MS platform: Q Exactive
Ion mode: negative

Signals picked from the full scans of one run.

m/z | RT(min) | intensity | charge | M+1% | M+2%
121.030 | 2.89 | 6.3e5 | 1 | 8 | -
423.096 | 2.92 | 6.9e6 | 1 | 16 | 4
422.100 | 2.92 | 1.6e6 | - | - | -
391.070 | 2.92 | 1.0e6 | 1 | 15 | 3
161.046 | 2.94 | 7.9e5 | 1 | 6 | -
205.036 | 2.99 | 1.7e6 | - | - | -
129.020 | 3.02 | 3.1e6 | - | - | -
259.046 | 3.02 | 1.4e6 | 1 | 11 | -
161.010 | 3.17 | 1.9e6 | 1 | 5 | 1
103.004 | 3.17 | 1.2e6 | - | - | -
89.025 | 3.20 | 3.0e6 | - | - | -
117.019 | 3.20 | 2.5e6 | - | - | -
135.030 | 3.20 | 2.1e6 | - | - | -
379.070 | 3.27 | 1.4e6 | 1 | 14 | -
407.065 | 3.27 | 1.3e6 | - | - | -
335.080 | 3.27 | 5.7e5 | 1 | 13 | -
75.009 | 3.32 | 7.0e5 | - | - | -
203.020 | 3.35 | 3.6e6 | 1 | 7 | 1
117.019 | 3.35 | 2.3e6 | - | - | -
99.009 | 3.35 | 1.4e6 | - | - | -
115.004 | 3.35 | 1.4e6 | - | - | -
146.018 | 3.35 | 5.7e5 | 1 | 19 | -
94.981 | 3.37 | 2.1e6 | - | - | -
129.020 | 3.52 | 6.1e6 | - | - | -
99.009 | 3.52 | 1.5e6 | - | - | -
111.009 | 3.55 | 1.2e6 | - | - | -
75.009 | 3.72 | 1.7e6 | - | - | -
75.009 | 3.82 | 7.8e6 | - | - | -
103.004 | 3.90 | 7.1e6 | - | - | -
115.004 | 3.92 | 6.3e5 | - | - | -
178.051 | 3.97 | 1.9e6 | 1 | 10 | -
749.145 | 3.97 | 8.2e5 | 1 | 29 | -
469.102 | 4.00 | 1.8e7 | 1 | 17 | 4
75.009 | 4.00 | 1.7e7 | - | - | -
363.075 | 4.00 | 9.6e6 | 1 | 13 | 3
451.091 | 4.00 | 4.8e6 | 1 | 17 | -
468.105 | 4.00 | 4.1e6 | - | - | -
89.025 | 4.00 | 3.8e6 | - | - | -
450.095 | 4.00 | 1.1e6 | - | - | -
362.079 | 4.06 | 2.3e6 | - | - | -
75.009 | 4.07 | 1.8e7 | - | - | -
103.004 | 4.09 | 9.4e6 | 1 | 3 | -
149.046 | 4.09 | 2.9e6 | - | - | -
277.021 | 4.12 | 1.4e6 | - | - | -
111.009 | 4.12 | 9.5e5 | - | - | -
89.025 | 4.17 | 1.3e7 | - | - | -
75.009 | 4.24 | 1.5e7 | - | - | -
161.010 | 4.27 | 2.5e6 | - | - | -
407.065 | 4.29 | 1.4e6 | 1 | 14 | -
437.076 | 4.29 | 1.0e6 | - | - | -
509.079 | 4.29 | 6.4e5 | - | - | -
379.017 | 4.29 | 1.9e6 | 1 | 17 | 3
411.043 | 4.29 | 1.6e6 | - | - | -
111.009 | 4.29 | 8.6e5 | - | - | -
287.041 | 4.29 | 6.8e5 | - | - | -
115.004 | 4.29 | 5.8e5 | - | - | -
75.009 | 4.34 | 9.7e6 | - | - | -
73.030 | 4.39 | 1.1e6 | 1 | 3 | -
135.030 | 4.42 | 1.6e6 | - | - | -
115.004 | 4.42 | 7.1e5 | - | - | -
89.025 | 4.47 | 1.7e7 | 1 | 4 | 1
71.014 | 4.47 | 3.7e6 | - | - | -
117.019 | 4.49 | 2.0e7 | - | - | -
443.069 | 4.49 | 7.4e6 | 1 | 17 | -
149.046 | 4.49 | 5.3e6 | - | - | -
164.072 | 4.49 | 1.5e6 | 1 | 12 | -
451.055 | 4.54 | 1.1e7 | 1 | 16 | 4
189.005 | 4.54 | 6.2e6 | 1 | 8 | -
421.044 | 4.54 | 3.3e6 | - | - | -
450.059 | 4.54 | 3.0e6 | - | - | -
161.010 | 4.54 | 2.7e6 | 1 | 6 | -
174.099 | 4.54 | 2.4e6 | - | - | -
465.051 | 4.54 | 1.1e6 | 1 | 15 | -
118.023 | 4.54 | 8.6e5 | - | - | -
389.018 | 4.54 | 6.3e5 | - | - | -
393.049 | 4.56 | 7.8e5 | - | - | -
89.025 | 4.56 | 1.6e7 | - | - | -
221.031 | 4.56 | 1.5e7 | 1 | 9 | -
99.009 | 4.56 | 1.7e6 | - | - | -
420.048 | 4.56 | 7.9e5 | - | - | -
395.048 | 4.56 | 6.2e5 | - | - | -
161.010 | 4.66 | 1.9e6 | - | - | -
94.981 | 4.76 | 2.3e6 | - | - | -
409.081 | 4.79 | 6.7e6 | 1 | 16 | -
408.084 | 4.79 | 1.7e6 | - | - | -
89.025 | 4.81 | 9.5e6 | - | - | -
367.053 | 4.84 | 1.0e6 | - | - | -
89.025 | 4.91 | 6.4e6 | - | - | -
258.062 | 4.94 | 2.8e6 | - | - | -
163.025 | 5.04 | 1.9e6 | - | - | -
130.088 | 5.19 | 4.8e6 | - | - | -
75.009 | 5.26 | 1.1e6 | 1 | 3 | -
163.025 | 5.31 | 4.4e6 | - | - | -
89.025 | 5.41 | 2.8e6 | - | - | -
130.088 | 5.61 | 4.2e6 | - | - | -
99.009 | 5.61 | 2.3e6 | - | - | -
187.025 | 5.61 | 7.0e5 | - | - | -
87.009 | 5.61 | 5.6e5 | - | - | -
137.105 | 5.69 | 2.4e6 | - | - | -
147.030 | 5.76 | 3.8e6 | - | - | -
112.988 | 5.76 | 2.3e6 | - | - | -
83.014 | 5.84 | 1.0e6 | 1 | 6 | -
112.988 | 5.86 | 3.4e6 | - | - | -
85.030 | 5.89 | 2.8e6 | - | - | -
413.058 | 5.93 | 5.1e6 | 1 | 15 | 4
365.037 | 5.93 | 1.6e6 | - | - | -
129.020 | 5.96 | 3.2e7 | 1 | 6 | -
191.020 | 5.96 | 3.1e7 | 1 | 7 | 1
173.010 | 5.96 | 1.5e7 | - | - | -
147.030 | 5.96 | 8.2e6 | - | - | -
142.999 | 5.96 | 7.2e6 | 1 | 5 | -
391.034 | 5.96 | 5.4e6 | 1 | 11 | -
221.031 | 5.96 | 4.0e6 | 1 | 8 | 2
85.030 | 5.96 | 3.0e6 | 1 | 5 | -
102.020 | 5.96 | 2.1e6 | - | - | -
177.041 | 5.96 | 1.9e6 | - | - | -
409.044 | 5.96 | 1.6e6 | - | - | -
390.037 | 5.96 | 1.3e6 | - | - | -
149.046 | 5.96 | 1.3e6 | 1 | 6 | -
226.997 | 5.96 | 1.2e6 | - | - | -
349.059 | 5.96 | 8.2e5 | - | - | -
390.050 | 5.96 | 5.4e5 | - | - | -
401.058 | 5.98 | 1.8e6 | 1 | 14 | -
111.009 | 5.98 | 5.6e6 | 1 | 6 | 1
347.027 | 5.98 | 5.1e6 | - | - | -
190.036 | 5.98 | 4.9e6 | 1 | 7 | -
112.988 | 5.98 | 4.0e6 | 1 | 5 | -
89.025 | 5.98 | 3.3e6 | - | - | -
135.030 | 5.98 | 3.0e6 | - | - | -
165.041 | 5.98 | 1.3e6 | - | - | -
83.014 | 5.98 | 1.1e6 | - | - | -
384.051 | 5.98 | 7.1e5 | - | - | -
99.009 | 6.01 | 6.2e6 | - | - | -
87.009 | 6.01 | 2.0e6 | - | - | -
362.042 | 6.01 | 8.8e5 | - | - | -
163.025 | 6.03 | 1.3e7 | - | - | -
233.031 | 6.03 | 9.3e6 | 1 | 9 | -
364.053 | 6.03 | 1.1e6 | - | - | -
144.007 | 6.03 | 8.0e5 | - | - | -
348.030 | 6.03 | 6.9e5 | - | - | -
337.042 | 6.03 | 5.7e5 | - | - | -
355.053 | 6.06 | 5.2e6 | - | - | -
383.048 | 6.06 | 4.9e6 | - | - | -
174.013 | 6.06 | 9.5e5 | - | - | -
103.004 | 6.06 | 7.1e5 | - | - | -
135.030 | 6.13 | 3.2e6 | - | - | -
75.009 | 6.13 | 9.1e5 | - | - | -
356.056 | 6.13 | 6.6e5 | - | - | -
363.039 | 6.41 | 3.4e6 | - | - | -
112.988 | 6.41 | 1.4e6 | - | - | -
381.049 | 6.41 | 8.0e5 | 1 | 14 | -
135.030 | 6.43 | 3.2e6 | - | - | -
334.047 | 6.43 | 5.5e5 | - | - | -
335.044 | 6.46 | 2.2e6 | 1 | 10 | -
75.009 | 6.46 | 6.1e5 | - | - | -
75.009 | 6.56 | 6.4e5 | - | - | -
254.016 | 6.89 | 9.1e5 | 1 | 6 | 2
307.049 | 6.89 | 5.7e5 | 1 | 11 | -
391.070 | 6.91 | 5.9e5 | - | - | -
122.086 | 6.99 | 1.2e6 | - | - | -
116.072 | 7.01 | 1.0e6 | 1 | 5 | -
163.025 | 7.11 | 1.5e7 | 1 | 6 | -
116.072 | 7.11 | 6.7e5 | - | - | -
114.056 | 7.14 | 3.8e6 | 1 | 6 | -
120.070 | 7.14 | 9.2e5 | - | - | -
455.086 | 7.16 | 4.3e6 | 1 | 17 | 5
128.036 | 7.16 | 2.5e6 | 1 | 6 | -
437.075 | 7.16 | 1.2e6 | 1 | 14 | 3
454.102 | 7.18 | 1.2e6 | 1 | 15 | -
350.050 | 7.19 | 1.6e6 | 1 | 14 | -
349.053 | 7.19 | 1.6e6 | - | - | -
146.046 | 7.19 | 1.4e6 | 1 | 7 | -
454.089 | 7.19 | 9.5e5 | - | - | -
376.058 | 7.23 | 7.4e5 | - | - | -
187.025 | 7.24 | 7.0e6 | 1 | 8 | 1
158.023 | 7.24 | 4.8e6 | 1 | 5 | -
157.026 | 7.24 | 4.7e6 | 1 | 6 | 5
172.026 | 7.24 | 4.5e6 | 1 | 6 | 1
377.054 | 7.24 | 2.9e6 | - | - | -
113.036 | 7.24 | 2.0e6 | 1 | 5 | 4
114.033 | 7.24 | 2.0e6 | 1 | 4 | 7
394.081 | 7.24 | 1.1e6 | 1 | 15 | 3
154.999 | 7.24 | 1.1e6 | 1 | 8 | -
274.057 | 7.24 | 1.0e6 | 1 | 13 | -
203.020 | 7.24 | 8.1e5 | 1 | 8 | -
395.065 | 7.24 | 7.9e5 | 1 | 12 | 4
142.015 | 7.24 | 5.7e5 | - | - | -
175.025 | 7.26 | 2.5e6 | 1 | 7 | -
152.996 | 7.31 | 6.5e5 | - | - | -
115.004 | 7.34 | 4.2e6 | - | - | -
174.041 | 7.34 | 8.5e5 | - | - | -
391.033 | 7.36 | 1.5e6 | 1 | 13 | 3
409.044 | 7.39 | 7.7e5 | 1 | 12 | -
422.063 | 7.41 | 9.1e5 | - | - | -
191.020 | 7.41 | 1.7e7 | 1 | 7 | 2
180.067 | 7.41 | 1.3e6 | 1 | 9 | -
112.988 | 7.41 | 8.2e5 | - | - | -
423.060 | 7.44 | 3.8e6 | 1 | 15 | -
147.030 | 7.44 | 3.7e6 | - | - | -
190.094 | 7.44 | 2.0e6 | - | - | -
